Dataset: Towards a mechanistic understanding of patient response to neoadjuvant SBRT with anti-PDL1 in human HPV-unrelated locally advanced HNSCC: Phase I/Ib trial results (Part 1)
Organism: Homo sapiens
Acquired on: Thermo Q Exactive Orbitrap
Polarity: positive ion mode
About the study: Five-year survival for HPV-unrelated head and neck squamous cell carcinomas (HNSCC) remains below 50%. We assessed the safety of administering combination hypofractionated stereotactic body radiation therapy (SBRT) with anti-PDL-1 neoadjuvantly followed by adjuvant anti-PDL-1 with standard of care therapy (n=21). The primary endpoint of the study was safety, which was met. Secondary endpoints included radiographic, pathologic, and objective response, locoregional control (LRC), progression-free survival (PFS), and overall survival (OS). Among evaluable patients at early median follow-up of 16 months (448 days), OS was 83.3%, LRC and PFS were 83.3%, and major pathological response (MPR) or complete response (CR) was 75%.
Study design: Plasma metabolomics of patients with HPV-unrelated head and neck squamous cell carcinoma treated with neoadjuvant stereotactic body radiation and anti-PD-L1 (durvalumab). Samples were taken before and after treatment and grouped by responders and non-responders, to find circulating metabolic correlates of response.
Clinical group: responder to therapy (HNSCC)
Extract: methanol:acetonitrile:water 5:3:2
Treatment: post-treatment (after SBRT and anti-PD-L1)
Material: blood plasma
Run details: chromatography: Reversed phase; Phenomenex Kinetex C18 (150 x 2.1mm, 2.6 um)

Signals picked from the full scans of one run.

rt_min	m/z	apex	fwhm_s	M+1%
1.85	523.184	1.4e5	2	-
1.85	371.326	1.3e5	4	-
1.85	193.122	1.3e5	4	-
1.85	112.076	1.2e5	5	-
1.85	390.112	1.2e5	3	-
1.85	152.071	1.2e5	5	-
1.85	578.139	1.2e5	3	-
1.85	537.149	1.2e5	5	-
1.85	199.180	9.8e4	3	-
1.85	125.071	9.5e4	6	-
1.85	242.011	9.3e4	3	-
1.85	299.149	8.8e4	5	-
1.86	169.122	3.5e5	3	-
1.86	190.071	2.8e5	7	-
1.86	102.067	2.5e5	11	-
1.86	488.342	1.6e5	2	-
1.86	188.092	1.6e5	2	-
1.86	171.102	1.4e5	4	-
1.86	81.071	1.3e5	3	-
1.86	144.102	1.2e5	4	-
1.86	103.051	1.1e5	7	-
1.86	576.395	9.7e4	2	-
1.86	140.070	8.5e4	5	-
1.86	629.195	2.1e5	7	-
1.86	560.306	1.5e5	2	-
1.86	154.086	9.9e4	6	-
1.86	127.075	7.2e4	5	-
1.87	216.905	3.1e5	3	-
1.87	213.372	3.1e5	3	-
1.87	186.221	2.8e5	3	-
1.87	146.060	2.7e5	3	-
1.87	231.158	2.5e5	3	-
1.87	330.084	2.3e5	4	-
1.87	82.066	1.5e5	4	-
1.87	75.056	1.3e5	11	-
1.87	224.063	1.2e5	7	-
1.87	166.086	1.1e5	6	-
1.87	362.253	1.1e5	3	-
1.87	371.110	2.8e5	2	-
1.87	304.175	2.7e5	5	-
1.87	227.128	2.5e5	4	-
1.87	630.192	1.8e5	4	-
1.87	556.173	1.7e5	4	-
1.87	165.091	1.7e5	4	-
1.87	171.076	1.6e5	8	-
1.87	185.059	1.5e5	4	-
1.87	480.156	1.5e5	6	-
1.87	312.216	1.4e5	3	-
1.87	482.324	1.3e5	5	-
1.87	346.009	1.3e5	5	-
1.87	287.148	1.2e5	5	-
1.87	99.056	1.2e5	4	-
1.87	312.111	1.2e5	3	-
1.87	267.120	1.1e5	2	-
1.87	104.071	1.1e5	4	-
1.87	95.061	9.5e4	9	-
1.87	593.157	8.9e4	3	-
1.87	299.061	8.8e4	2	-
1.87	117.066	8.2e4	6	-
1.87	159.084	7.0e4	4	-
1.88	345.227	3.5e5	3	-
1.88	98.985	3.4e5	4	-
1.88	268.104	3.0e5	19	-
1.88	291.195	2.4e5	2	-
1.88	140.011	2.3e5	4	-
1.88	326.209	2.1e5	1	-
1.88	507.233	2.0e5	2	-
1.88	367.209	1.9e5	4	-
1.88	81.045	1.9e5	11	-
1.88	75.101	1.8e5	8	-
1.88	309.205	1.6e5	3	-
1.88	199.169	1.5e5	2	-
1.88	302.232	1.5e5	2	-
1.88	225.112	1.5e5	5	-
1.88	127.112	1.2e5	6	-
1.88	149.045	1.2e5	5	-
1.88	89.060	1.1e5	3	-
1.88	508.375	1.0e5	5	-
1.88	136.076	9.9e4	3	-
1.88	264.090	8.3e4	4	-
1.88	702.212	7.3e4	6	-
1.88	246.243	3.5e5	2	-
1.88	156.991	2.0e5	9	-
1.88	115.087	1.9e5	4	-
1.88	207.102	1.5e5	6	-
1.88	500.277	1.3e5	4	-
1.88	176.071	1.2e5	2	-
1.88	235.133	9.8e4	5	-
1.88	353.136	9.6e4	2	-
1.88	240.180	6.9e4	4	-
1.89	247.154	2.7e5	3	-
1.89	111.040	1.6e5	5	-
1.89	301.164	9.1e4	1	-
1.89	269.136	1.5e5	2	-
1.89	158.986	5.9e4	2	-
1.89	356.070	5.5e4	3	-
1.90	313.162	2.3e5	2	-
1.90	585.270	1.9e5	2	40
1.90	429.152	3.4e5	2	-
1.90	336.238	3.2e5	3	23
1.90	139.988	1.4e5	4	-
1.90	582.207	9.6e4	4	51
1.90	110.522	9.4e4	4	-
1.90	212.164	7.1e4	3	-
1.90	151.035	7.0e4	3	-
1.90	195.138	6.7e4	8	-
1.90	195.993	6.5e4	5	-
1.90	109.023	6.3e4	6	-
1.90	221.081	6.0e4	1	-
1.90	150.128	5.9e4	6	-
1.90	247.133	5.8e4	2	-
1.90	569.342	5.7e4	3	-
1.90	171.138	5.7e4	7	-
1.91	131.534	3.2e5	5	-
1.91	112.018	2.0e5	9	-
1.91	111.519	1.6e5	3	-
1.91	139.112	1.4e5	5	-
1.91	69.046	1.3e5	9	-
1.91	132.531	1.3e5	4	-
1.91	305.159	8.8e4	2	-
1.91	519.139	8.6e4	5	-
1.91	886.527	8.1e4	2	-
1.91	236.149	7.4e4	2	-
1.91	263.149	5.5e4	5	-
1.91	211.169	5.4e4	3	-
1.91	122.097	4.9e4	6	-
1.92	811.667	1.7e5	8	40
1.92	155.047	1.4e5	2	-
1.92	225.159	1.4e5	2	-
1.92	255.232	6.8e4	7	-
1.92	168.065	5.8e4	3	-
1.92	390.111	5.5e4	6	-
1.92	90.527	4.5e4	3	-
1.92	108.045	3.7e4	4	-
1.92	735.572	3.2e5	10	-
1.92	809.587	2.3e5	10	-
1.92	363.218	2.1e5	2	-
1.92	689.558	2.1e5	9	-
1.92	328.248	2.0e5	2	-
1.92	480.344	2.0e5	7	32
1.92	415.105	1.7e5	2	-
1.92	738.389	1.6e5	1	-
1.92	220.583	1.6e5	2	-
1.92	743.344	1.5e5	1	-
1.92	417.104	1.5e5	1	-
1.92	757.620	8.6e4	5	-
1.92	405.149	8.6e4	2	-
1.92	468.308	8.5e4	3	-
1.92	786.653	8.4e4	8	74
1.92	184.985	8.3e4	4	-
1.92	776.606	8.0e4	5	-
1.92	763.593	8.0e4	9	-
1.92	511.358	7.8e4	7	-
1.92	706.537	7.6e4	7	-
1.92	242.175	7.2e4	2	-
1.92	269.211	7.2e4	5	-
1.92	181.014	6.8e4	2	-
1.92	147.056	6.7e4	5	-
1.92	656.225	6.7e4	3	-
1.92	205.086	6.7e4	3	-
1.92	534.295	6.3e4	4	-
1.92	816.573	6.2e4	7	-
1.92	610.183	5.9e4	3	-
1.92	164.067	5.8e4	6	-
1.92	744.552	5.7e4	9	-
1.92	95.086	5.5e4	3	-
1.92	139.050	5.4e4	5	-
1.92	130.533	5.0e4	5	-
1.92	412.290	4.9e4	2	-
1.92	197.154	4.8e4	7	-
1.93	155.107	2.7e5	3	-
1.93	856.517	2.6e5	2	54
1.93	129.127	2.3e5	2	-
1.93	223.133	1.6e5	3	-
1.93	482.360	1.5e5	5	51
1.93	757.556	1.4e5	8	-
1.93	85.085	1.3e5	9	-
1.93	125.000	1.2e5	7	-
1.93	267.135	1.2e5	1	-
1.93	243.159	1.1e5	3	-
1.93	570.355	1.0e5	6	-
1.93	261.169	9.9e4	2	-
1.93	226.216	9.1e4	4	-
1.93	149.060	8.9e4	3	-
1.93	478.330	8.6e4	5	-
1.93	130.159	8.5e4	6	-
1.93	730.536	8.5e4	2	-
1.93	111.117	8.4e4	2	-
1.93	199.133	8.0e4	4	-
1.93	199.180	7.8e4	5	-
1.93	131.053	6.9e4	8	-
1.93	325.164	6.7e4	2	-
1.93	204.087	6.6e4	6	-
1.93	129.046	6.4e4	7	-
1.93	791.561	6.2e4	5	-
1.93	137.065	5.8e4	6	-
1.93	90.508	5.7e4	4	-
1.93	269.201	5.7e4	1	-
1.93	166.026	5.6e4	5	-
1.93	382.271	5.0e4	3	-
